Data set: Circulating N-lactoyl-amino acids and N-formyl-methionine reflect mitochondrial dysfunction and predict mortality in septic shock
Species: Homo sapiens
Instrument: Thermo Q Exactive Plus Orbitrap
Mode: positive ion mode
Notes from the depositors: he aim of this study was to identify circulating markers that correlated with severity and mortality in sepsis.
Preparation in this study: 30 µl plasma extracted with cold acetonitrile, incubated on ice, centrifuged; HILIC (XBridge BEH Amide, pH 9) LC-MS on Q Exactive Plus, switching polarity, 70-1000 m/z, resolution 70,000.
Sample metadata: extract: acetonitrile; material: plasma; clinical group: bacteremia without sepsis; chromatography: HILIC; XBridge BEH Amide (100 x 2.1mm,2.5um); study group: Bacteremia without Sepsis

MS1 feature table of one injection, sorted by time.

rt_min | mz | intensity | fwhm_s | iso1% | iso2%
4.83 | 464.191 | 2.0e5 | 5 | - | -
4.83 | 187.108 | 1.9e5 | 6 | - | -
4.83 | 121.012 | 1.5e5 | 7 | - | -
4.83 | 194.102 | 1.2e5 | 13 | - | -
4.83 | 260.161 | 9.9e4 | 9 | - | -
4.83 | 388.135 | 9.3e4 | 5 | - | -
4.83 | 163.060 | 7.5e4 | 9 | - | -
4.83 | 145.061 | 7.1e4 | 11 | - | -
4.83 | 237.087 | 6.6e4 | 8 | - | -
4.83 | 146.060 | 6.3e4 | 12 | - | -
4.83 | 172.097 | 5.6e4 | 9 | - | -
4.85 | 110.060 | 7.6e5 | 7 | - | -
4.85 | 497.081 | 7.4e5 | 5 | - | -
4.85 | 463.138 | 5.7e5 | 5 | 16 | -
4.85 | 188.103 | 4.9e5 | 7 | - | -
4.85 | 129.066 | 3.6e5 | 14 | - | -
4.85 | 372.140 | 3.2e5 | 5 | - | -
4.85 | 201.984 | 3.1e5 | 7 | - | -
4.85 | 175.071 | 1.4e5 | 6 | - | -
4.85 | 225.207 | 9.0e4 | 7 | - | -
4.85 | 190.107 | 8.2e4 | 8 | - | -
4.85 | 212.114 | 7.0e4 | 5 | - | -
4.85 | 392.287 | 5.1e4 | 12 | - | -
4.85 | 175.119 | 3.6e4 | 8 | - | -
4.87 | 74.024 | 6.3e5 | 6 | - | -
4.87 | 118.129 | 5.9e5 | 7 | - | -
4.87 | 118.072 | 4.8e5 | 13 | - | -
4.87 | 159.113 | 4.0e5 | 7 | - | -
4.87 | 725.128 | 3.8e5 | 5 | - | -
4.87 | 234.027 | 3.2e5 | 7 | - | -
4.87 | 162.050 | 2.9e5 | 11 | - | -
4.87 | 600.114 | 2.0e5 | 5 | - | -
4.87 | 155.081 | 1.8e5 | 6 | - | -
4.87 | 747.109 | 1.5e5 | 6 | - | -
4.87 | 96.081 | 1.5e5 | 6 | - | -
4.87 | 236.022 | 1.2e5 | 7 | - | -
4.87 | 307.095 | 9.6e4 | 7 | - | -
4.87 | 275.054 | 8.8e4 | 6 | - | -
4.87 | 186.076 | 6.4e4 | 6 | - | -
4.87 | 195.121 | 6.3e4 | 34 | - | -
4.87 | 477.213 | 6.1e4 | 8 | - | -
4.87 | 643.334 | 6.0e4 | 12 | - | -
4.89 | 212.103 | 6.1e5 | 5 | - | -
4.89 | 118.093 | 5.8e5 | 8 | 16 | -
4.89 | 160.097 | 3.7e5 | 6 | - | -
4.89 | 286.092 | 2.2e5 | 5 | - | -
4.89 | 98.035 | 2.1e5 | 11 | - | -
4.89 | 115.061 | 1.9e5 | 9 | - | -
4.89 | 137.027 | 1.7e5 | 5 | - | -
4.89 | 850.142 | 1.7e5 | 5 | - | -
4.89 | 315.127 | 1.3e5 | 7 | - | -
4.89 | 872.124 | 1.1e5 | 6 | - | -
4.89 | 146.980 | 1.0e5 | 11 | - | -
4.89 | 103.050 | 9.5e4 | 11 | - | -
4.89 | 337.142 | 8.3e4 | 9 | - | -
4.91 | 523.048 | 1.0e6 | 5 | - | -
4.91 | 773.077 | 9.8e5 | 5 | 18 | 29
4.91 | 130.050 | 9.1e5 | 6 | - | -
4.91 | 398.033 | 8.0e5 | 7 | - | -
4.91 | 251.036 | 8.0e5 | 5 | - | -
4.91 | 104.082 | 7.7e5 | 7 | - | -
4.91 | 493.130 | 6.3e5 | 5 | - | -
4.91 | 108.011 | 5.2e5 | 6 | - | -
4.91 | 118.044 | 4.3e5 | 12 | - | -
4.91 | 167.048 | 4.2e5 | 7 | - | -
4.91 | 273.018 | 3.3e5 | 7 | - | -
4.91 | 218.092 | 3.3e5 | 8 | 16 | -
4.91 | 127.021 | 3.2e5 | 5 | - | -
4.91 | 143.049 | 2.9e5 | 6 | - | -
4.91 | 795.058 | 2.5e5 | 5 | - | -
4.91 | 99.067 | 1.9e5 | 5 | - | -
4.91 | 85.028 | 1.7e5 | 5 | - | -
4.91 | 127.019 | 1.5e5 | 6 | - | -
4.91 | 525.043 | 1.4e5 | 5 | - | -
4.91 | 254.138 | 1.1e5 | 6 | - | -
4.91 | 400.028 | 1.1e5 | 5 | - | -
4.91 | 187.071 | 1.1e5 | 6 | - | -
4.91 | 131.081 | 1.0e5 | 5 | - | -
4.91 | 72.061 | 9.7e4 | 6 | - | -
4.91 | 259.094 | 8.8e4 | 9 | - | -
4.91 | 188.092 | 7.7e4 | 9 | - | -
4.91 | 224.095 | 6.1e4 | 11 | - | -
4.93 | 300.175 | 8.7e5 | 7 | - | -
4.93 | 145.134 | 4.8e5 | 7 | - | -
4.93 | 184.091 | 1.9e5 | 6 | - | -
4.93 | 163.978 | 1.3e5 | 5 | - | -
4.93 | 407.075 | 1.2e5 | 20 | - | -
4.93 | 328.067 | 1.1e5 | 6 | - | -
4.93 | 87.100 | 5.6e4 | 5 | - | -
4.95 | 322.157 | 9.7e5 | 7 | - | -
4.95 | 105.074 | 6.8e5 | 6 | - | -
4.95 | 420.015 | 4.3e5 | 7 | - | -
4.95 | 381.106 | 2.4e5 | 5 | - | -
4.95 | 332.110 | 2.2e5 | 5 | - | -
4.95 | 157.975 | 2.0e5 | 60 | - | -
4.95 | 475.064 | 2.0e5 | 5 | - | -
4.95 | 652.338 | 1.9e5 | 5 | - | -
4.95 | 125.071 | 1.9e5 | 38 | - | -
4.95 | 441.997 | 1.9e5 | 6 | - | -
4.95 | 295.000 | 1.5e5 | 7 | - | -
4.95 | 338.130 | 1.3e5 | 5 | - | -
4.95 | 463.978 | 1.2e5 | 11 | - | -
4.95 | 431.165 | 1.2e5 | 10 | - | -
4.95 | 174.112 | 1.2e5 | 12 | - | -
4.97 | 199.001 | 8.5e5 | 57 | - | -
4.97 | 145.050 | 5.7e5 | 5 | - | -
4.97 | 104.992 | 3.3e5 | 7 | - | -
4.97 | 185.960 | 2.7e5 | 9 | - | -
4.97 | 316.982 | 2.2e5 | 9 | - | -
4.97 | 321.202 | 2.0e5 | 5 | - | -
4.97 | 350.049 | 1.7e5 | 10 | - | -
4.99 | 205.121 | 1.1e6 | 6 | - | -
4.99 | 196.023 | 8.2e5 | 6 | - | -
4.99 | 220.004 | 3.9e5 | 6 | - | -
4.99 | 208.139 | 3.6e5 | 7 | - | -
4.99 | 242.079 | 2.7e5 | 5 | - | -
4.99 | 100.112 | 2.7e5 | 7 | - | -
4.99 | 100.076 | 2.1e5 | 13 | - | -
4.99 | 221.076 | 1.0e5 | 7 | - | -
4.99 | 388.081 | 1.0e5 | 5 | - | -
5.01 | 252.115 | 9.4e5 | 5 | - | -
5.01 | 168.063 | 5.2e5 | 5 | - | -
5.01 | 167.031 | 4.5e5 | 9 | - | -
5.01 | 116.027 | 4.1e5 | 7 | - | -
5.01 | 95.060 | 3.8e5 | 6 | - | -
5.01 | 230.152 | 2.6e5 | 6 | - | -
5.01 | 359.135 | 1.8e5 | 9 | - | -
5.01 | 410.064 | 1.5e5 | 5 | - | -
5.01 | 188.176 | 1.2e5 | 20 | - | -
5.01 | 199.180 | 7.4e4 | 15 | - | -
5.03 | 372.066 | 5.6e5 | 7 | - | -
5.03 | 251.136 | 5.4e5 | 7 | - | -
5.03 | 564.286 | 4.0e5 | 5 | - | -
5.03 | 197.090 | 2.3e5 | 6 | - | -
5.03 | 519.062 | 1.5e5 | 6 | - | -
5.03 | 286.119 | 1.4e5 | 6 | - | -
5.03 | 156.042 | 8.7e4 | 6 | - | -
5.03 | 87.046 | 5.8e4 | 7 | - | -
5.05 | 212.103 | 9.3e5 | 5 | - | -
5.05 | 195.074 | 7.2e5 | 5 | - | -
5.05 | 231.134 | 6.4e5 | 6 | - | -
5.05 | 175.108 | 5.3e5 | 12 | - | -
5.05 | 209.061 | 4.3e5 | 8 | - | -
5.05 | 200.035 | 3.7e5 | 6 | - | -
5.05 | 233.063 | 3.7e5 | 7 | - | -
5.05 | 309.035 | 2.0e5 | 3 | - | -
5.05 | 134.092 | 2.0e5 | 6 | - | -
5.05 | 408.073 | 1.9e5 | 9 | - | -
5.05 | 414.094 | 1.8e5 | 6 | - | -
5.05 | 189.087 | 1.6e5 | 5 | - | -
5.05 | 288.087 | 1.3e5 | 17 | - | -
5.05 | 115.392 | 1.3e5 | 7 | - | -
5.05 | 330.098 | 1.2e5 | 6 | - | -
5.05 | 208.094 | 1.1e5 | 6 | - | -
5.05 | 263.056 | 1.0e5 | 8 | - | -
5.05 | 457.161 | 7.6e4 | 7 | - | -
5.05 | 265.116 | 7.6e4 | 12 | - | -
5.05 | 170.989 | 5.6e4 | 9 | - | -
5.07 | 225.047 | 1.1e6 | 14 | - | -
5.07 | 199.069 | 1.1e6 | 5 | - | -
5.07 | 397.122 | 1.0e6 | 16 | - | -
5.07 | 158.067 | 8.9e5 | 5 | - | -
5.07 | 395.156 | 8.6e5 | 12 | - | -
5.07 | 391.101 | 8.3e5 | 16 | - | -
5.07 | 194.118 | 5.2e5 | 39 | - | -
5.07 | 158.092 | 4.7e5 | 5 | - | -
5.07 | 157.097 | 3.8e5 | 9 | - | -
5.07 | 359.124 | 3.1e5 | 28 | - | -
5.07 | 98.060 | 2.6e5 | 7 | - | -
5.07 | 150.000 | 2.2e5 | 7 | - | -
5.07 | 430.161 | 2.1e5 | 12 | - | -
5.07 | 501.199 | 1.7e5 | 20 | - | -
5.07 | 142.086 | 1.7e5 | 7 | - | -
5.07 | 388.133 | 1.6e5 | 10 | - | -
5.07 | 71.073 | 1.5e5 | 6 | - | -
5.07 | 230.133 | 1.4e5 | 17 | - | -
5.07 | 71.062 | 1.3e5 | 8 | - | -
5.07 | 74.024 | 1.3e5 | 7 | - | -
5.07 | 219.019 | 1.2e5 | 5 | - | -
5.07 | 163.978 | 1.1e5 | 5 | - | -
5.07 | 145.109 | 1.0e5 | 10 | - | -
5.09 | 178.053 | 8.3e5 | 6 | - | -
5.09 | 294.155 | 5.2e5 | 9 | - | -
5.09 | 145.097 | 4.1e5 | 8 | - | -
5.09 | 221.063 | 3.2e5 | 16 | - | -
5.09 | 249.096 | 2.8e5 | 13 | - | -
5.09 | 221.042 | 2.6e5 | 6 | - | -
5.09 | 174.087 | 2.5e5 | 18 | - | -
5.09 | 174.124 | 1.9e5 | 7 | - | -
5.09 | 478.088 | 1.6e5 | 5 | - | -
5.09 | 251.037 | 1.5e5 | 3 | - | -
5.09 | 643.379 | 1.4e5 | 3 | - | -
5.09 | 177.087 | 1.2e5 | 12 | - | -
5.09 | 299.062 | 9.0e4 | 9 | - | -
5.10 | 152.071 | 9.5e5 | 9 | - | -
5.10 | 118.122 | 8.5e5 | 8 | - | -
5.10 | 165.055 | 8.3e5 | 12 | - | -
5.10 | 203.063 | 7.2e5 | 14 | - | -
5.10 | 648.335 | 3.8e5 | 6 | - | -
5.10 | 245.150 | 2.9e5 | 20 | - | -
5.10 | 169.058 | 2.6e5 | 7 | - | -
5.10 | 161.129 | 2.6e5 | 21 | - | -
5.10 | 396.126 | 2.4e5 | 16 | - | -
5.10 | 139.988 | 1.8e5 | 9 | - | -
5.10 | 203.149 | 1.5e5 | 12 | - | -
5.10 | 218.092 | 1.4e5 | 12 | - | -
5.10 | 202.955 | 1.4e5 | 14 | - | -
5.10 | 103.050 | 1.3e5 | 9 | - | -
5.10 | 233.113 | 1.2e5 | 8 | - | -
5.10 | 227.045 | 1.2e5 | 13 | - | -
5.10 | 203.139 | 1.1e5 | 5 | - | -
5.10 | 481.132 | 1.0e5 | 16 | - | -
5.10 | 572.235 | 9.9e4 | 14 | - | -
5.10 | 252.103 | 5.8e4 | 7 | - | -
5.12 | 261.088 | 6.0e5 | 6 | - | -
5.12 | 240.095 | 5.6e5 | 5 | - | -
5.12 | 147.076 | 4.8e5 | 16 | - | -
5.12 | 239.106 | 4.1e5 | 8 | - | -
5.12 | 155.043 | 3.8e5 | 3 | - | -
5.12 | 403.142 | 3.2e5 | 16 | - | -
5.12 | 86.060 | 3.1e5 | 10 | - | -
5.12 | 128.071 | 3.0e5 | 20 | - | -
5.12 | 218.114 | 3.0e5 | 3 | - | -
5.12 | 243.095 | 3.0e5 | 5 | - | -
5.12 | 509.163 | 2.9e5 | 5 | - | -
5.12 | 626.353 | 2.8e5 | 5 | - | -
5.12 | 295.129 | 2.8e5 | 5 | - | -
5.12 | 114.055 | 2.7e5 | 13 | - | -
5.12 | 123.044 | 2.7e5 | 10 | - | -
5.12 | 201.087 | 2.3e5 | 5 | - | -
5.12 | 504.207 | 2.2e5 | 5 | - | -
5.12 | 221.113 | 2.1e5 | 5 | - | -
5.12 | 138.055 | 1.8e5 | 5 | - | -
5.12 | 241.129 | 1.8e5 | 6 | - | -
5.12 | 390.105 | 1.7e5 | 19 | - | -
5.12 | 142.063 | 1.2e5 | 3 | - | -
5.12 | 270.131 | 1.0e5 | 5 | - | -
5.12 | 119.083 | 1.0e5 | 8 | - | -
5.12 | 217.118 | 7.8e4 | 13 | - | -
5.14 | 188.128 | 5.9e5 | 8 | - | -
5.14 | 554.144 | 5.9e5 | 6 | - | -
5.14 | 204.087 | 5.5e5 | 7 | - | -
5.14 | 115.050 | 5.3e5 | 6 | - | -
5.14 | 119.016 | 5.1e5 | 9 | - | -
5.14 | 80.948 | 4.0e5 | 10 | - | -
5.14 | 144.066 | 3.6e5 | 9 | - | -
5.14 | 197.053 | 3.6e5 | 12 | - | -
5.14 | 150.077 | 3.5e5 | 6 | - | -
5.14 | 186.076 | 2.2e5 | 5 | - | -
5.14 | 205.097 | 1.8e5 | 15 | - | -
5.14 | 126.055 | 1.6e5 | 8 | - | -
5.14 | 88.039 | 1.4e5 | 9 | - | -
5.14 | 163.036 | 1.4e5 | 8 | - | -
5.14 | 247.060 | 1.3e5 | 10 | - | -
5.14 | 215.983 | 1.2e5 | 9 | - | -
5.14 | 87.044 | 1.1e5 | 5 | - | -
5.14 | 160.060 | 1.1e5 | 8 | - | -
5.14 | 180.539 | 1.0e5 | 7 | - | -
5.14 | 206.060 | 1.0e5 | 13 | - | -
5.14 | 236.103 | 8.0e4 | 9 | - | -
5.14 | 172.072 | 7.6e4 | 9 | - | -
5.14 | 100.039 | 7.1e4 | 18 | - | -
5.14 | 303.070 | 6.9e4 | 8 | - | -
5.16 | 136.076 | 9.5e5 | 12 | - | -
5.16 | 150.058 | 8.3e5 | 9 | - | -
5.16 | 89.042 | 8.1e5 | 7 | - | -
5.16 | 177.033 | 6.3e5 | 5 | 13 | -
5.16 | 163.060 | 5.0e5 | 9 | - | -
5.16 | 120.081 | 4.0e5 | 10 | - | -
5.16 | 105.074 | 3.9e5 | 5 | - | -
5.16 | 169.080 | 2.7e5 | 7 | - | -
5.16 | 224.113 | 2.5e5 | 17 | - | -
5.16 | 123.055 | 2.4e5 | 7 | - | -
5.16 | 90.055 | 2.1e5 | 7 | - | -
5.16 | 109.029 | 1.9e5 | 7 | - | -
5.16 | 175.071 | 1.8e5 | 6 | - | -
5.16 | 305.082 | 1.7e5 | 6 | - | -
5.16 | 119.049 | 1.6e5 | 14 | - | -
5.16 | 334.093 | 1.5e5 | 8 | - | -
5.16 | 188.071 | 1.4e5 | 10 | - | -
5.16 | 340.113 | 1.1e5 | 9 | - | -
5.16 | 166.058 | 1.1e5 | 7 | - | -
5.16 | 96.044 | 9.9e4 | 9 | - | -
5.16 | 386.146 | 8.7e4 | 9 | - | -
5.16 | 153.074 | 8.1e4 | 5 | - | -
5.16 | 435.125 | 7.7e4 | 8 | - | -
5.16 | 197.001 | 4.8e4 | 17 | - | -
5.18 | 145.050 | 8.6e5 | 9 | - | -
5.18 | 162.076 | 7.9e5 | 13 | 9 | -
5.18 | 151.070 | 7.1e5 | 7 | - | -
5.18 | 317.056 | 6.3e5 | 12 | 14 | -
5.18 | 156.077 | 5.9e5 | 18 | - | -
5.18 | 168.096 | 5.3e5 | 9 | - | -
5.18 | 97.028 | 5.1e5 | 7 | - | -
5.18 | 127.039 | 4.6e5 | 8 | - | -
5.18 | 269.074 | 4.3e5 | 5 | - | -
5.18 | 102.045 | 3.8e5 | 8 | - | -
5.18 | 111.020 | 3.4e5 | 8 | - | -
5.18 | 371.125 | 3.1e5 | 5 | - | -
5.18 | 130.050 | 3.1e5 | 16 | - | -
5.18 | 365.105 | 2.9e5 | 5 | - | -
5.18 | 203.114 | 2.7e5 | 8 | - | -
5.18 | 133.059 | 2.7e5 | 8 | - | -
5.18 | 133.032 | 2.6e5 | 8 | - | -
5.18 | 111.055 | 2.5e5 | 18 | - | -
5.18 | 246.145 | 2.4e5 | 3 | - | -
5.18 | 85.040 | 2.4e5 | 120 | - | -
5.18 | 185.103 | 2.0e5 | 7 | - | -
5.18 | 302.072 | 2.0e5 | 9 | - | -
5.18 | 207.066 | 2.0e5 | 13 | - | -
5.18 | 339.038 | 2.0e5 | 10 | - | -
5.18 | 160.025 | 1.9e5 | 7 | - | -
5.18 | 112.018 | 1.8e5 | 7 | - | -
5.18 | 415.132 | 1.3e5 | 12 | - | -
5.18 | 337.142 | 1.3e5 | 15 | - | -
5.18 | 519.101 | 1.2e5 | 9 | - | -
5.18 | 392.166 | 1.2e5 | 6 | - | -
5.18 | 115.049 | 1.2e5 | 5 | - | -
5.18 | 146.980 | 1.2e5 | 19 | - | -
5.18 | 591.314 | 1.1e5 | 9 | - | -
5.18 | 408.180 | 1.0e5 | 11 | - | -
5.18 | 176.953 | 1.0e5 | 9 | - | -
5.18 | 525.121 | 9.9e4 | 9 | - | -
5.18 | 224.043 | 9.5e4 | 9 | - | -
5.18 | 141.983 | 8.9e4 | 8 | - | -
5.18 | 232.554 | 8.1e4 | 8 | - | -
5.18 | 169.060 | 7.3e4 | 13 | - | -
5.18 | 87.055 | 6.9e4 | 15 | - | -
5.18 | 115.964 | 6.5e4 | 6 | - | -
5.18 | 172.956 | 6.2e4 | 8 | - | -
5.18 | 113.071 | 6.2e4 | 15 | - | -
5.18 | 142.123 | 6.1e4 | 12 | - | -
5.20 | 80.050 | 1.0e6 | 9 | - | -
5.20 | 120.066 | 6.4e5 | 9 | - | -
5.20 | 254.088 | 4.3e5 | 7 | - | -
5.20 | 105.068 | 3.8e5 | 6 | - | -
5.20 | 144.982 | 2.8e5 | 22 | - | -
5.20 | 174.957 | 2.7e5 | 9 | - | -
5.20 | 431.166 | 2.2e5 | 5 | - | -
5.20 | 421.151 | 1.6e5 | 5 | - | -
5.20 | 188.092 | 1.6e5 | 8 | - | -
5.20 | 281.164 | 1.3e5 | 5 | - | -
5.20 | 150.086 | 1.3e5 | 8 | - | -
5.20 | 203.102 | 1.1e5 | 10 | - | -
5.20 | 82.065 | 1.1e5 | 7 | - | -
5.20 | 398.125 | 8.4e4 | 16 | - | -
5.20 | 195.121 | 7.7e4 | 15 | - | -
5.20 | 174.113 | 7.6e4 | 13 | - | -
5.20 | 199.181 | 7.1e4 | 18 | - | -
5.20 | 76.039 | 5.8e4 | 15 | - | -
5.22 | 132.066 | 9.5e5 | 6 | - | -
5.22 | 277.089 | 5.6e5 | 7 | - | -
5.22 | 285.116 | 1.9e5 | 6 | - | -
5.22 | 74.060 | 1.8e5 | 12 | - | -
5.22 | 541.083 | 1.3e5 | 5 | - | -
5.22 | 104.036 | 1.1e5 | 7 | - | -
5.22 | 104.060 | 9.2e4 | 6 | - | -
5.22 | 547.103 | 8.2e4 | 10 | - | -
5.24 | 268.052 | 4.3e5 | 4 | - | -
5.24 | 283.140 | 3.3e5 | 5 | - | -
5.24 | 117.068 | 2.9e5 | 8 | - | -
5.24 | 276.070 | 2.6e5 | 6 | - | -
5.24 | 227.083 | 2.4e5 | 16 | - | -
5.24 | 138.053 | 2.0e5 | 5 | - | -
5.24 | 311.085 | 1.9e5 | 6 | - | -
5.24 | 164.092 | 1.8e5 | 9 | - | -
5.24 | 344.207 | 1.6e5 | 5 | - | -
5.24 | 386.124 | 9.0e4 | 22 | - | -
5.26 | 263.074 | 1.1e6 | 7 | 11 | -
5.26 | 344.134 | 9.3e5 | 6 | 15 | -
5.26 | 343.064 | 9.2e5 | 5 | 12 | -
5.26 | 372.136 | 8.2e5 | 5 | 10 | -
5.26 | 350.154 | 7.4e5 | 5 | - | -
5.26 | 132.077 | 6.8e5 | 5 | - | -
5.26 | 291.107 | 4.2e5 | 4 | - | -
5.26 | 162.113 | 3.8e5 | 6 | - | -
5.26 | 413.142 | 2.8e5 | 5 | - | -
5.26 | 146.092 | 2.3e5 | 7 | - | -
5.26 | 307.026 | 2.3e5 | 9 | - | -
5.26 | 271.092 | 2.2e5 | 5 | - | -
5.26 | 191.103 | 2.2e5 | 6 | - | -
5.26 | 81.045 | 2.1e5 | 8 | - | -
5.26 | 190.107 | 2.0e5 | 8 | - | -
5.26 | 208.089 | 1.6e5 | 8 | - | -
5.26 | 375.191 | 1.6e5 | 7 | - | -
5.26 | 413.096 | 1.6e5 | 6 | - | -
5.26 | 254.100 | 1.1e5 | 7 | - | -
5.26 | 289.071 | 1.0e5 | 9 | - | -
5.26 | 97.040 | 9.9e4 | 19 | - | -
5.26 | 210.073 | 8.2e4 | 14 | - | -
5.26 | 261.077 | 7.0e4 | 6 | - | -
5.26 | 195.074 | 6.3e4 | 6 | - | -
5.26 | 208.118 | 6.2e4 | 5 | - | -
5.26 | 87.046 | 5.2e4 | 12 | - | -
5.26 | 189.123 | 5.1e4 | 5 | - | -
5.26 | 265.116 | 4.4e4 | 7 | - | -
5.26 | 360.127 | 3.9e4 | 7 | - | -
5.28 | 285.156 | 4.4e5 | 5 | - | -
5.28 | 205.118 | 3.9e5 | 7 | - | -
5.28 | 334.139 | 3.6e5 | 6 | - | -
